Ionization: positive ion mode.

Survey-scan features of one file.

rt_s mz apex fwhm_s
1099 112.959 2.1e1 6
1099 304.897 2.1e1 3
1099 131.934 8.1e0 10
1099 275.891 2.0e1 4
1099 149.955 1.1e1 3
1100 242.881 6.1e0 5
1100 241.885 2.4e1 4
1100 371.312 3.0e0 3
1101 363.798 2.4e1 5
1101 138.980 1.1e1 5
1101 364.795 5.1e0 5
1101 100.009 4.1e0 3
1102 146.980 5.1e0 5
1102 111.520 4.1e0 4
1102 223.926 3.0e0 2
1103 193.921 1.3e1 4
1103 184.994 1.2e1 5
1103 336.857 8.1e0 7
1103 236.857 4.1e0 4
1103 201.021 3.0e0 5
1103 300.896 8.1e0 6
1103 105.962 4.1e0 7
1103 314.855 3.0e0 5
1103 143.684 2.0e0 3
1104 140.960 2.4e1 4
1104 152.974 3.0e0 3
1104 365.786 5.1e0 4
1105 108.960 6.1e0 7
1105 100.935 1.2e1 4
1105 160.964 5.1e0 5
1106 338.857 1.1e1 6
1106 110.021 1.4e1 6
1106 304.895 1.0e1 3
1106 144.981 7.1e0 4
1106 245.853 3.0e0 4
1107 257.886 4.2e0 4
1107 117.933 2.2e1 4
1108 159.971 3.4e1 6
1108 117.937 3.1e1 16
1108 241.887 2.0e1 4
1108 363.798 1.5e1 5
1108 193.926 1.3e1 3
1109 244.862 7.1e0 5
1109 146.940 1.4e1 6
1109 101.964 7.1e0 7
1110 112.957 1.3e1 4
1110 235.874 1.2e1 4
1110 131.977 1.1e1 5
1110 111.971 2.2e1 5
1110 100.929 9.1e0 5
1111 100.509 7.1e0 3
1111 148.971 3.0e0 5
1111 303.883 1.6e1 4
1111 406.803 7.1e0 3
1111 110.020 6.1e0 3
1112 305.908 6.1e0 3
1112 248.869 3.0e0 6
1112 364.780 2.0e0 3
1112 241.883 1.2e1 4
1113 158.000 1.3e1 4
1113 147.946 4.1e0 2
1113 193.920 1.3e1 6
1113 126.971 6.1e0 3
1114 143.179 2.0e0 5
1114 246.865 2.7e1 4
1114 161.973 5.1e0 5
1115 103.952 3.0e0 5
1115 509.712 3.0e0 3
1115 416.745 2.1e0 7
1116 100.934 1.6e1 2
1116 107.951 1.4e1 10
1116 453.788 1.1e1 3
1116 105.958 4.1e0 5
1116 412.771 4.1e0 5
1116 410.782 3.0e0 5
1117 408.797 1.9e1 4
1117 149.049 4.1e0 5
1117 135.947 2.4e1 11
1117 171.991 4.1e0 4
1117 105.967 4.1e0 4
1118 107.955 1.6e1 5
1118 126.961 6.3e0 5
1118 183.967 6.1e0 4
1118 114.074 3.0e0 5
1119 142.960 3.1e1 3
1119 111.029 8.1e0 7
1120 236.937 1.3e1 2
1120 100.511 5.1e0 4
1120 114.975 1.8e1 8
1120 138.966 4.1e0 5
1120 149.021 2.0e0 4
1121 182.984 2.9e1 7
1122 117.938 3.0e1 13
1122 132.960 3.0e0 4
1122 398.750 2.0e0 4
1122 151.951 7.1e0 4
1123 408.791 2.5e1 4
1123 263.864 2.0e1 4
1123 125.966 7.1e0 6
1123 147.941 6.1e0 5
1124 276.893 1.2e1 3
1124 287.887 8.1e0 5
1124 171.998 5.1e0 6
1124 144.992 4.1e0 4
1125 105.957 4.1e0 3
1125 246.867 2.4e1 8
1125 146.943 1.8e1 3
1125 235.865 6.7e0 6
1125 142.617 4.1e0 2
1126 241.892 1.6e1 3
1126 154.965 1.1e1 7
1126 157.999 9.6e0 5
1126 184.980 9.3e0 3
1126 130.002 4.1e0 7
1127 142.963 3.4e1 8
1127 114.973 1.7e1 4
1127 186.956 3.5e1 6
1127 112.960 6.1e0 5
1127 160.975 4.1e0 7
1127 149.956 4.1e0 9
1128 263.867 1.9e1 10
1128 264.890 4.2e0 5
1128 161.972 4.1e0 5
1128 155.962 3.0e0 3
1129 182.976 1.8e1 5
1129 191.937 5.1e0 7
1129 107.950 1.8e1 14
1130 112.967 6.3e0 5
1130 391.277 4.1e0 4
1131 241.883 2.0e1 6
1131 147.945 6.1e0 3
1131 107.954 1.9e1 6
1131 184.985 1.0e1 4
1132 146.934 2.2e1 7
1132 100.933 1.3e1 8
1133 159.969 2.3e1 8
1134 100.935 1.2e1 4
1134 420.771 4.1e0 4
1134 163.945 1.8e1 5
1135 408.788 1.6e1 6
1135 136.954 5.1e0 3
1136 114.969 1.7e1 7
1136 115.969 9.4e0 4
1136 125.967 5.1e0 4
1137 139.966 2.4e1 5
1137 156.968 1.0e1 4
1138 246.860 1.2e1 5
1138 297.077 7.1e0 4
1138 193.921 5.3e0 3
1139 117.939 2.9e1 9
1139 155.007 3.0e0 3
1140 264.859 2.0e0 4
1140 145.930 3.1e1 4
1140 154.970 9.1e0 2
1140 103.957 4.1e0 11
1141 125.962 5.6e0 5
1141 124.959 4.1e0 4
1141 106.994 4.1e0 3
1141 191.933 3.0e0 5
1141 101.964 7.1e0 6
1141 128.031 3.0e0 6
1142 163.940 2.0e1 3
1142 108.961 2.0e0 4
1142 149.953 4.1e0 3
1143 186.958 3.5e1 6
1143 146.941 2.1e1 8
1143 152.970 3.0e0 4
1143 107.954 1.7e1 10
1143 126.959 7.2e0 5
1144 182.982 2.2e1 3
1145 156.965 8.1e0 3
1145 136.962 4.2e0 3
1145 237.933 2.0e0 4
1146 135.947 3.6e1 23
1146 146.937 2.2e1 9
1147 159.965 1.9e1 3
1147 137.964 6.2e0 5
1147 140.963 5.1e0 3
1148 163.945 2.5e1 5
1148 142.961 2.5e1 9
1148 179.069 3.0e0 4
1149 115.986 3.0e0 3
1150 107.949 1.8e1 2
1151 163.093 7.1e0 6
1151 149.051 5.1e0 4
1151 129.946 4.1e0 7
1151 145.929 3.7e1 5
1151 125.961 3.0e0 6
1152 186.958 2.9e1 4
1153 143.964 3.3e1 4
1153 193.922 5.1e0 5
1154 241.891 1.5e1 5
1154 297.089 6.2e0 3
1154 186.961 3.0e1 2
1155 135.946 3.7e1 5
1155 102.009 4.1e0 4
1155 363.783 5.1e0 4
1156 100.932 1.1e1 5
1156 126.949 6.1e0 5
1156 146.940 2.0e1 7
